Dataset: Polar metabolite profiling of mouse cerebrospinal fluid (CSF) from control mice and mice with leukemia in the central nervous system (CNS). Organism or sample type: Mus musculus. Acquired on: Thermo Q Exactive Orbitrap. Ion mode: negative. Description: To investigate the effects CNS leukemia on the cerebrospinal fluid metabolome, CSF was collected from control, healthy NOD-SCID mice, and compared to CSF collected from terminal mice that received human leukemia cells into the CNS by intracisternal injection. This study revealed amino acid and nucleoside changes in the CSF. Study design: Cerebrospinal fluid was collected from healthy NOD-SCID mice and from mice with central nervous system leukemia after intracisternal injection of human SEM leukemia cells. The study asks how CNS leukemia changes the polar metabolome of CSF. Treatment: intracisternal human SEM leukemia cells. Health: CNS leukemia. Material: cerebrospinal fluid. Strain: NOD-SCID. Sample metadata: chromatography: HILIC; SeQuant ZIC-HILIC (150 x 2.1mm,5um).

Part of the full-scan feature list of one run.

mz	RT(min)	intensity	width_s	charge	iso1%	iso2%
407.009	10.71	7.2e5	10	-	-	-
128.007	10.71	6.5e5	24	-	-	-
393.039	10.71	5.5e5	8	-	-	-
197.996	10.71	5.4e5	13	-	-	-
396.972	10.73	2.6e6	20	-	-	-
572.978	10.73	1.0e6	5	1	27	-
337.041	10.73	1.4e6	11	1	19	-
170.046	10.73	5.9e5	22	-	-	-
185.009	10.73	5.2e5	19	-	-	-
183.030	10.73	4.9e5	10	-	-	-
187.025	10.76	1.5e6	18	-	-	-
198.986	10.76	1.2e6	29	-	-	-
474.949	10.76	5.2e5	6	-	-	-
172.062	10.76	4.7e5	14	-	-	-
246.030	10.78	5.9e5	13	-	-	-
407.084	10.79	2.6e6	21	1	16	-
86.025	10.79	1.4e6	22	-	-	-
78.959	10.79	1.2e6	19	-	-	-
376.999	10.79	9.5e5	14	-	-	-
378.962	10.79	6.5e5	8	-	-	-
131.035	10.79	6.1e5	19	-	-	-
90.752	10.79	4.9e5	14	-	-	-
240.052	10.79	4.9e5	5	-	-	-
304.992	10.79	4.6e5	8	-	-	-
219.032	10.81	3.0e6	17	-	-	-
333.060	10.81	9.0e5	10	-	-	-
169.014	10.81	7.9e5	18	-	-	-
292.020	10.81	5.9e5	6	-	-	-
476.939	10.81	5.6e5	8	-	-	-
259.023	10.81	5.3e5	4	-	-	-
188.057	10.81	4.8e5	10	-	-	-
127.004	10.84	6.0e6	11	-	-	-
105.023	10.84	2.6e6	21	-	-	-
247.027	10.84	2.5e6	14	1	6	-
318.016	10.84	2.0e6	10	-	-	-
363.026	10.84	1.7e6	11	-	-	-
363.021	10.84	1.2e6	13	-	-	-
273.073	10.84	8.0e5	10	-	-	-
218.036	10.84	7.3e5	13	-	-	-
131.016	10.84	7.2e5	19	-	-	-
362.029	10.84	5.3e5	11	-	-	-
193.035	10.87	4.8e6	29	-	-	-
105.048	10.87	8.6e5	16	-	-	-
274.981	10.87	8.0e5	13	-	-	-
334.019	10.87	6.0e5	8	-	-	-
231.015	10.89	5.8e5	8	-	-	-
347.007	10.89	4.7e5	21	-	-	-
236.041	10.89	5.0e6	10	-	-	-
291.017	10.89	4.3e6	15	-	-	-
237.025	10.89	3.0e6	12	1	7	-
348.027	10.89	2.9e6	19	-	-	-
421.043	10.89	2.6e6	10	-	-	-
321.047	10.89	2.5e6	15	-	-	-
365.017	10.89	1.6e6	21	1	17	-
414.053	10.89	1.5e6	10	-	-	-
350.026	10.89	1.3e6	19	-	-	-
522.976	10.89	1.2e6	14	1	25	-
290.020	10.89	1.2e6	16	-	-	-
345.058	10.89	9.2e5	16	-	-	-
391.033	10.89	8.6e5	8	-	-	-
233.031	10.89	8.1e5	12	-	-	-
507.044	10.89	7.5e5	10	-	-	-
408.060	10.89	5.8e5	10	1	17	-
335.063	10.89	5.7e5	11	-	-	-
295.885	10.89	4.8e5	27	-	-	-
161.046	10.92	1.3e6	21	-	-	-
458.903	10.92	6.9e5	24	-	-	-
243.015	10.92	6.0e5	11	-	-	-
319.031	10.92	5.5e5	10	-	-	-
378.049	10.92	5.5e5	11	-	-	-
278.052	10.92	5.2e5	13	-	-	-
213.041	10.92	4.9e5	17	-	-	-
537.054	10.92	4.6e5	13	-	-	-
497.059	10.94	5.3e5	11	-	-	-
134.046	10.95	3.4e6	11	-	-	-
452.050	10.95	3.3e6	8	1	17	-
206.031	10.95	2.3e6	11	-	-	-
392.028	10.95	2.3e6	8	1	33	-
453.034	10.95	2.0e6	9	1	12	-
393.068	10.95	1.8e6	15	1	15	-
451.054	10.95	1.1e6	10	-	-	-
392.986	10.95	8.0e5	10	-	-	-
197.003	10.95	7.2e5	37	-	-	-
105.024	10.95	7.1e5	8	-	-	-
104.990	10.95	6.7e5	13	-	-	-
174.041	10.95	5.9e5	11	-	-	-
264.073	10.95	5.8e5	27	-	-	-
215.033	10.95	4.7e5	11	-	-	-
117.037	10.95	4.7e5	16	-	-	-
329.052	10.95	4.6e5	10	-	-	-
321.027	10.97	4.1e6	22	-	-	-
361.090	10.97	2.2e6	11	-	-	-
385.042	10.97	1.7e6	17	-	-	-
277.038	10.97	1.6e6	6	-	-	-
198.004	10.97	1.4e6	11	-	-	-
572.978	10.97	1.4e6	5	-	-	-
249.042	10.97	1.3e6	6	-	-	-
364.992	10.97	1.3e6	3	-	-	-
320.031	10.97	1.2e6	13	-	-	-
146.994	10.97	1.1e6	8	-	-	-
146.010	10.97	1.0e6	11	-	-	-
350.976	10.97	9.1e5	3	-	-	-
259.985	10.97	6.7e5	5	-	-	-
276.987	10.97	6.1e5	3	-	-	-
295.010	10.97	5.5e5	10	-	-	-
492.941	10.97	5.5e5	3	-	-	-
153.991	10.97	5.3e5	17	-	-	-
335.007	10.97	5.0e5	6	-	-	-
407.028	10.99	3.4e6	32	1	18	-
406.032	10.99	8.0e5	17	-	-	-
135.023	11.00	3.9e6	19	-	-	-
426.983	11.00	2.0e6	7	1	13	-
149.009	11.00	1.3e6	10	-	-	-
74.025	11.00	8.6e5	14	-	-	-
395.083	11.00	5.5e5	14	-	-	-
527.070	11.02	8.1e5	18	-	-	-
135.056	11.03	1.5e6	25	-	-	-
221.030	11.03	6.1e5	5	-	-	-
148.062	11.05	1.1e6	116	-	-	-
452.983	11.05	8.1e5	13	-	-	-
423.254	11.05	6.3e5	27	-	-	-
248.041	11.05	5.5e5	5	-	-	-
308.052	11.05	5.0e5	14	-	-	-
135.034	11.08	5.5e6	8	-	-	-
437.019	11.08	5.0e6	18	-	-	-
134.987	11.08	2.8e6	5	-	-	-
378.037	11.08	2.8e6	35	-	-	-
207.025	11.08	2.0e6	6	-	-	-
261.025	11.08	2.0e6	13	-	-	-
536.959	11.08	6.0e5	11	-	-	-
422.786	11.08	5.5e5	11	-	-	-
394.044	11.08	5.3e5	13	-	-	-
135.986	11.08	4.7e5	11	-	-	-
438.983	11.10	3.8e6	14	-	-	-
647.007	11.10	3.4e6	14	1	29	12
244.046	11.10	6.8e5	7	-	-	-
240.015	11.10	5.8e5	6	-	-	-
306.083	11.10	5.4e5	8	-	-	-
228.984	11.10	4.7e5	10	-	-	-
134.988	11.13	2.8e6	5	-	-	-
534.970	11.13	2.1e6	15	-	-	-
89.006	11.13	1.2e6	13	-	-	-
616.996	11.13	9.7e5	10	-	-	-
438.023	11.13	7.4e5	13	1	17	-
602.988	11.15	8.7e5	5	-	-	-
439.986	11.15	7.9e5	10	-	-	-
257.982	11.15	7.8e5	5	-	-	-
307.048	11.16	3.4e6	27	-	-	-
426.030	11.16	2.5e6	27	-	-	-
207.025	11.16	1.8e6	8	-	-	-
295.067	11.16	1.3e6	11	-	-	-
291.036	11.16	1.1e6	11	-	-	-
437.006	11.16	8.0e5	16	-	-	-
207.095	11.16	6.8e5	14	-	-	-
278.057	11.16	6.1e5	10	-	-	-
118.015	11.16	5.9e5	13	-	-	-
713.505	11.16	5.0e5	8	-	-	-
312.094	11.16	4.7e5	8	-	-	-
171.030	11.18	2.0e6	22	-	-	-
164.057	11.18	1.9e6	16	-	-	-
281.052	11.18	1.3e6	21	-	-	-
279.036	11.18	1.2e6	16	-	-	-
157.012	11.18	1.1e6	22	-	-	-
116.035	11.18	1.0e6	51	-	-	-
306.052	11.18	7.7e5	20	-	-	-
172.025	11.18	7.0e5	11	-	-	-
208.046	11.18	7.0e5	10	-	-	-
70.030	11.18	5.4e5	27	-	-	-
359.063	11.18	4.6e5	16	-	-	-
456.993	11.20	5.2e6	25	1	22	6
535.971	11.20	6.3e5	13	-	-	-
279.053	11.21	3.1e6	23	-	-	-
197.009	11.21	2.4e6	21	-	-	-
228.997	11.21	1.8e6	35	-	-	-
135.039	11.21	1.6e6	8	-	-	-
105.758	11.21	8.7e5	27	-	-	-
135.048	11.21	7.3e5	21	-	-	-
215.020	11.21	7.0e5	17	-	-	-
229.959	11.21	6.0e5	35	-	-	-
135.001	11.21	5.8e5	6	-	-	-
200.986	11.21	4.9e5	10	-	-	-
422.798	11.21	4.8e5	8	-	-	-
259.046	11.21	4.8e5	10	-	-	-
104.035	11.24	3.3e6	13	-	-	-
423.047	11.24	3.3e6	23	-	-	-
176.020	11.24	2.8e6	14	-	-	-
423.061	11.24	1.4e6	27	-	-	-
229.035	11.24	1.4e6	19	-	-	-
315.036	11.24	1.2e6	13	-	-	-
135.042	11.24	1.1e6	16	-	-	-
135.016	11.24	8.6e5	11	-	-	-
333.047	11.24	7.8e5	14	-	-	-
325.021	11.24	7.1e5	15	-	-	-
271.046	11.24	6.9e5	5	-	-	-
197.996	11.24	6.9e5	8	-	-	-
135.044	11.24	6.8e5	21	-	-	-
132.030	11.24	6.2e5	16	-	-	-
134.046	11.24	5.5e5	6	-	-	-
401.037	11.24	4.8e5	17	-	-	-
422.976	11.24	4.8e5	16	-	-	-
